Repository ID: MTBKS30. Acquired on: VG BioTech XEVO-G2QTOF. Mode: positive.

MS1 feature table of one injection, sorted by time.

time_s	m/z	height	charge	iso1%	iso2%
634	283.265	8.2e2	-	-	-
634	113.019	3.6e2	-	-	-
634	188.955	3.1e2	-	-	-
634	90.510	3.4e2	-	-	-
635	284.911	5.6e2	-	-	-
635	140.996	4.8e2	-	-	-
635	91.504	4.8e2	-	-	-
635	186.981	6.0e2	-	-	-
636	255.233	3.1e2	-	-	-
636	267.268	3.2e2	-	-	-
636	223.989	7.7e2	1	22	-
636	147.933	3.3e2	-	-	-
637	267.274	3.3e2	-	-	-
637	182.962	4.0e2	-	-	-
637	171.148	3.1e2	-	-	-
637	283.264	8.4e2	-	-	-
638	140.996	3.8e2	-	-	-
638	171.148	3.8e2	-	-	-
639	188.958	3.4e2	-	-	-
640	182.965	3.9e2	1	11	-
640	190.958	3.5e2	-	-	-
640	91.503	3.7e2	-	-	-
640	112.518	3.2e2	-	-	-
640	182.961	3.7e2	-	-	-
640	284.912	5.4e2	1	24	-
640	283.264	7.5e2	1	29	-
640	186.987	3.8e2	-	-	-
641	112.520	5.9e2	-	-	-
641	267.271	3.6e2	-	-	-
641	91.505	3.4e2	-	-	-
642	141.983	6.4e2	-	-	-
642	112.517	4.0e2	-	-	-
642	286.907	3.0e2	-	-	-
642	255.230	4.2e2	-	-	-
642	113.015	3.9e2	-	-	-
643	141.987	3.4e2	-	-	-
643	182.961	3.4e2	-	-	-
643	186.983	6.4e2	-	-	-
643	113.017	5.6e2	-	-	-
643	140.995	4.9e2	-	-	-
643	91.504	6.0e2	-	-	-
644	160.982	3.2e2	-	-	-
644	182.964	3.5e2	-	-	-
644	113.019	5.0e2	-	-	-
645	284.910	5.4e2	-	-	-
645	267.272	4.1e2	-	-	-
645	267.267	4.5e2	-	-	-
645	186.981	5.3e2	-	-	-
645	283.263	7.5e2	-	-	-
646	111.521	7.4e2	-	-	-
646	131.533	4.9e2	-	-	-
646	140.998	3.2e2	-	-	-
646	91.504	3.4e2	-	-	-
647	171.146	3.5e2	-	-	-
647	284.913	5.5e2	-	-	-
649	171.150	3.6e2	-	-	-
649	336.328	3.1e2	-	-	-
650	281.244	4.2e2	-	-	-
650	223.989	3.6e2	1	21	-
650	171.148	3.5e2	-	-	-
650	746.564	4.3e2	-	-	-
650	319.284	4.5e2	-	-	-
650	746.549	3.1e2	-	-	-
650	487.301	3.5e2	1	42	24
651	452.393	3.3e2	-	-	-
651	614.490	5.4e2	-	-	-
651	746.561	4.4e2	-	-	-
651	363.306	5.0e2	-	-	-
651	245.226	4.6e2	-	-	-
651	658.512	4.4e2	-	-	-
651	171.145	3.6e2	-	-	-
651	281.267	6.4e2	-	-	-
651	223.987	4.2e2	-	-	-
651	421.351	3.2e2	-	-	-
651	702.542	5.3e2	-	-	-
651	284.264	5.3e2	-	-	-
651	614.483	4.8e2	-	-	-
652	255.232	6.9e2	-	-	-
652	702.527	4.2e2	-	-	-
652	571.612	3.9e2	-	-	-
652	182.962	3.3e2	-	-	-
652	790.607	3.2e2	-	-	-
652	658.521	4.0e2	-	-	-
652	466.411	3.2e2	-	-	-
652	526.443	4.1e2	-	-	-
652	90.506	3.5e2	-	-	-
652	526.427	6.0e2	-	-	-
652	153.127	5.3e2	-	-	-
653	482.398	4.4e2	-	-	-
653	465.379	3.9e2	1	32	-
653	178.950	3.7e2	-	-	-
653	702.534	5.6e2	-	-	-
653	747.558	3.7e2	-	-	-
653	591.383	3.6e2	-	-	-
653	790.584	3.4e2	1	59	-
653	299.258	4.3e2	-	-	-
653	251.047	3.3e2	-	-	-
653	438.373	4.0e2	-	-	-
653	109.101	3.6e2	-	-	-
653	223.990	4.2e2	-	-	-
653	614.474	4.1e2	-	-	-
653	297.240	6.8e2	-	-	-
653	263.235	6.3e2	-	-	-
653	445.115	4.3e2	1	32	-
653	391.280	3.6e2	-	-	-
653	600.635	3.1e2	-	-	-
654	790.592	3.3e2	-	-	-
654	153.133	5.5e2	-	-	-
654	255.228	4.8e2	-	-	-
654	377.319	4.5e2	-	-	-
654	445.119	3.5e2	-	-	-
654	227.201	3.2e2	-	-	-
654	268.085	3.0e2	-	-	-
654	746.563	7.9e2	-	-	-
654	263.238	6.9e2	-	-	-
654	171.149	6.6e2	-	-	-
654	465.375	5.3e2	-	-	-
654	509.405	4.1e2	1	43	-
654	378.329	3.3e2	-	-	-
654	510.432	3.1e2	-	-	-
654	723.464	3.1e2	-	-	-
654	171.152	7.2e2	-	-	-
654	746.549	5.8e2	-	-	-
654	265.254	4.8e2	-	-	-
654	685.498	3.1e2	-	-	-
654	249.258	7.3e2	-	-	-
654	297.245	6.3e2	-	-	-
654	487.305	3.1e2	-	-	-
656	422.384	6.5e2	1	23	-
656	279.234	5.6e2	-	-	-
656	659.511	3.9e2	-	-	-
656	503.330	3.4e2	-	-	-
656	394.347	3.4e2	-	-	-
656	282.252	3.4e2	-	-	-
656	747.571	3.1e2	-	-	-
656	187.125	4.0e2	-	-	-
656	614.495	8.4e2	-	-	-
656	333.299	5.9e2	-	-	-
656	466.397	3.7e2	-	-	-
656	679.443	3.7e2	-	-	-
656	391.292	3.4e2	-	-	-
656	635.408	3.2e2	-	-	-
656	421.354	7.0e2	1	30	-
656	153.128	6.2e2	-	-	-
656	422.380	4.3e2	-	-	-
656	242.285	3.1e2	-	-	-
656	615.491	4.1e2	-	-	-
657	628.661	3.5e2	-	-	-
657	293.213	3.4e2	-	-	-
657	295.227	3.9e2	-	-	-
657	702.545	7.8e2	-	-	-
657	178.947	4.2e2	-	-	-
657	394.357	4.6e2	-	-	-
657	170.096	3.3e2	-	-	-
657	255.233	5.7e2	-	-	-
657	790.588	3.3e2	-	-	-
657	293.206	3.6e2	-	-	-
657	136.021	3.2e2	-	-	-
657	280.263	3.0e2	-	-	-
657	297.240	5.0e2	-	-	-
657	207.162	3.5e2	-	-	-
658	373.266	3.2e2	-	-	-
658	927.245	3.1e2	-	-	-
658	265.252	3.4e2	-	-	-
658	715.195	3.3e2	-	-	-
658	591.395	3.2e2	-	-	-
658	352.327	5.7e2	-	-	-
658	483.411	3.6e2	-	-	-
658	466.406	3.2e2	-	-	-
658	571.456	3.1e2	-	-	-
658	279.231	5.5e2	-	-	-
658	627.659	3.7e2	-	-	-
658	526.436	7.8e2	-	-	-
658	354.411	5.5e2	1	24	-
658	459.309	4.9e2	1	22	-
658	746.567	3.8e2	-	-	-
658	355.070	3.8e2	-	-	-
658	438.382	7.0e2	1	39	-
658	295.225	3.7e2	-	-	-
658	487.298	3.7e2	-	-	-
658	242.281	3.2e2	-	-	-
658	503.328	3.2e2	1	50	-
659	422.381	3.5e2	-	-	-
659	627.671	3.7e2	-	-	-
659	279.159	3.1e2	-	-	-
659	268.083	6.0e2	-	-	-
659	421.355	5.7e2	-	-	-
659	352.319	4.9e2	-	-	-
659	527.436	4.4e2	1	29	-
659	394.354	4.3e2	-	-	-
659	249.256	3.5e2	-	-	-
659	338.350	3.4e2	-	-	-
659	595.283	4.7e2	1	53	-
659	249.263	4.3e2	-	-	-
659	703.539	4.1e2	-	-	-
659	378.331	4.1e2	-	-	-
659	658.513	6.5e2	-	-	-
659	179.070	4.6e2	-	-	-
659	251.184	3.2e2	-	-	-
659	528.254	4.9e2	-	-	-
659	191.961	3.2e2	-	-	-
659	297.248	3.2e2	-	-	-
660	614.486	5.9e2	-	-	-
660	279.094	4.6e2	-	-	-
660	236.143	4.0e2	-	-	-
660	153.126	3.7e2	-	-	-
660	282.256	3.5e2	-	-	-
660	124.087	4.9e2	-	-	-
660	465.375	4.1e2	-	-	-
660	295.225	3.7e2	-	-	-
660	354.412	5.0e2	-	-	-
660	235.182	3.3e2	-	-	-
660	268.275	4.9e2	-	-	-
660	795.266	4.1e2	-	-	-
660	595.296	3.9e2	-	-	-
660	282.252	3.6e2	-	-	-
660	189.961	3.5e2	-	-	-
661	297.241	3.8e2	-	-	-
661	354.408	6.0e2	1	26	-
661	746.558	4.2e2	1	45	-
661	764.236	3.8e2	-	-	-
661	694.184	7.4e2	1	29	-
661	279.231	3.8e2	-	-	-
661	130.160	3.2e2	-	-	-
661	763.226	5.9e2	-	-	-
661	731.137	4.6e2	-	-	-
661	102.074	3.0e2	-	-	-
661	702.545	4.5e2	-	-	-
661	614.482	5.8e2	1	27	-
662	570.463	5.7e2	-	-	-
662	236.141	3.8e2	-	-	-
662	153.140	3.8e2	-	-	-
662	391.285	6.0e2	-	-	-
662	763.240	5.2e2	-	-	-
662	295.226	3.4e2	-	-	-
662	333.301	3.2e2	-	-	-
662	207.160	4.8e2	-	-	-
662	153.135	4.1e2	-	-	-
662	693.199	3.7e2	-	-	-
662	255.230	4.6e2	-	-	-
662	340.348	3.5e2	-	-	-
662	357.360	3.2e2	-	-	-
662	609.301	4.5e2	-	-	-
662	438.379	3.9e2	-	-	-
662	658.524	3.3e2	-	-	-
663	482.413	4.3e2	-	-	-
663	315.254	4.3e2	-	-	-
663	421.354	3.0e2	-	-	-
663	187.127	4.4e2	-	-	-
663	293.211	3.8e2	-	-	-
663	146.977	4.9e2	-	-	-
663	634.467	3.2e2	-	-	-
663	438.385	4.2e2	-	-	-
663	279.095	3.2e2	-	-	-
663	357.354	3.6e2	-	-	-
663	311.218	3.3e2	-	-	-
663	315.248	3.2e2	-	-	-
663	285.219	4.7e2	-	-	-
663	526.434	4.7e2	-	-	-
663	268.088	3.6e2	-	-	-
664	609.314	3.9e2	1	37	-
664	189.962	3.2e2	-	-	-
664	86.081	3.1e2	-	-	-
664	354.412	5.8e2	1	31	-
664	207.160	4.7e2	-	-	-
664	333.298	4.0e2	-	-	-
664	285.222	5.5e2	-	-	-
664	235.178	3.0e2	-	-	-
664	793.226	4.7e2	-	-	-
664	658.512	5.7e2	-	-	-
665	251.185	4.0e2	-	-	-
665	526.427	4.2e2	-	-	-
665	595.284	3.3e2	-	-	-
665	590.401	3.8e2	-	-	-
665	285.224	3.7e2	-	-	-
665	279.094	3.7e2	-	-	-
665	295.227	4.4e2	-	-	-
665	614.488	5.2e2	-	-	-
665	235.182	4.8e2	-	-	-
665	268.082	3.6e2	-	-	-
665	777.258	3.8e2	-	-	-
665	570.471	3.2e2	-	-	-
665	377.329	4.1e2	-	-	-
665	356.351	3.9e2	-	-	-
666	702.538	3.4e2	1	42	-
666	251.185	3.4e2	-	-	-
666	297.244	3.2e2	-	-	-
666	149.026	4.7e2	-	-	-
666	284.293	3.7e2	-	-	-
666	235.179	4.9e2	-	-	-
666	279.233	4.7e2	-	-	-
666	391.283	6.0e2	-	-	-
666	207.159	5.2e2	-	-	-
667	309.226	3.6e2	-	-	-
667	268.081	3.7e2	-	-	-
667	124.085	4.4e2	-	-	-
667	109.101	3.8e2	-	-	-
667	295.225	3.7e2	-	-	-
668	247.241	5.6e2	-	-	-
668	236.144	5.6e2	-	-	-
668	254.156	4.8e2	-	-	-
668	371.098	3.7e2	-	-	-
668	189.960	3.1e2	-	-	-
668	391.286	3.7e2	-	-	-
668	614.489	4.6e2	-	-	-
668	284.281	3.2e2	-	-	-
668	267.270	5.8e2	-	-	-
668	247.243	4.1e2	-	-	-
668	187.127	3.3e2	-	-	-
668	526.433	3.2e2	-	-	-
669	153.137	6.3e2	-	-	-
669	339.348	3.3e2	-	-	-
669	191.960	3.5e2	-	-	-
669	658.523	3.1e2	-	-	-
669	279.234	3.6e2	-	-	-
669	207.158	5.3e2	-	-	-
669	236.141	4.5e2	-	-	-
669	354.334	3.9e2	-	-	-
669	339.342	3.2e2	-	-	-
669	336.324	3.8e2	-	-	-
669	391.292	3.8e2	-	-	-
669	189.958	3.2e2	-	-	-
669	293.213	3.1e2	-	-	-
669	281.250	6.2e2	-	-	-
669	102.074	4.1e2	-	-	-
670	354.409	7.9e2	-	-	-
670	235.181	6.7e2	-	-	-
670	270.279	6.3e2	-	-	-
670	716.543	3.6e2	-	-	-
670	169.086	3.1e2	-	-	-
670	251.187	4.0e2	-	-	-
671	672.521	3.4e2	-	-	-
671	593.276	3.4e2	-	-	-
671	281.247	5.9e2	1	24	-
671	207.157	5.1e2	-	-	-
671	182.191	4.1e2	-	-	-
671	130.160	6.5e2	-	-	-
671	391.284	5.8e2	-	-	-
671	270.282	3.7e2	-	-	-
671	279.092	3.2e2	-	-	-
671	228.196	4.2e2	-	-	-
671	256.265	4.0e2	-	-	-
671	338.332	3.3e2	-	-	-
671	391.276	3.1e2	-	-	-
671	187.127	3.8e2	-	-	-
671	716.556	3.2e2	-	-	-
671	236.142	5.7e2	-	-	-
671	281.252	4.3e2	-	-	-
671	672.530	5.4e2	1	41	-
672	628.503	6.0e2	1	37	-
672	593.278	6.0e2	1	32	-
672	628.492	5.9e2	-	-	-
672	242.284	3.3e2	-	-	-
672	240.269	4.0e2	-	-	-
672	235.185	3.7e2	-	-	-
672	251.186	5.9e2	-	-	-
672	716.550	3.4e2	-	-	-
672	272.276	7.6e2	-	-	-
672	149.024	4.8e2	-	-	-
672	102.074	3.4e2	-	-	-
673	584.477	4.8e2	-	-	-
673	142.097	5.1e2	-	-	-
673	672.524	4.0e2	-	-	-
673	571.341	3.6e2	-	-	-
673	391.287	3.6e2	-	-	-
673	540.451	6.7e2	1	33	-
674	391.278	3.4e2	-	-	-
674	584.462	3.1e2	-	-	-
674	628.514	3.2e2	-	-	-
674	281.249	3.6e2	-	-	-
674	236.963	3.3e2	-	-	-
674	793.238	3.0e2	-	-	-
674	571.342	3.1e2	-	-	-
675	102.073	3.5e2	-	-	-
675	571.331	3.1e2	-	-	-
675	235.181	5.2e2	-	-	-
675	391.343	3.6e2	-	-	-
675	236.143	5.1e2	-	-	-
675	254.155	5.1e2	-	-	-
675	628.502	3.6e2	-	-	-
675	228.195	3.2e2	-	-	-
675	234.964	4.1e2	-	-	-
675	452.393	3.1e2	-	-	-
676	171.148	8.2e2	-	-	-
676	354.409	6.3e2	-	-	-
676	207.159	5.8e2	-	-	-
676	391.283	4.2e2	-	-	-
676	236.139	3.5e2	-	-	-
676	584.473	3.2e2	-	-	-
676	281.250	3.4e2	-	-	-
676	496.435	3.3e2	-	-	-
676	242.283	3.8e2	-	-	-
676	182.190	3.9e2	-	-	-
677	281.247	4.4e2	-	-	-
677	354.408	6.2e2	-	-	-
677	584.475	3.1e2	-	-	-
677	385.353	4.8e2	-	-	-
677	251.186	4.3e2	-	-	-
678	271.274	4.4e2	-	-	-
678	149.022	3.4e2	-	-	-
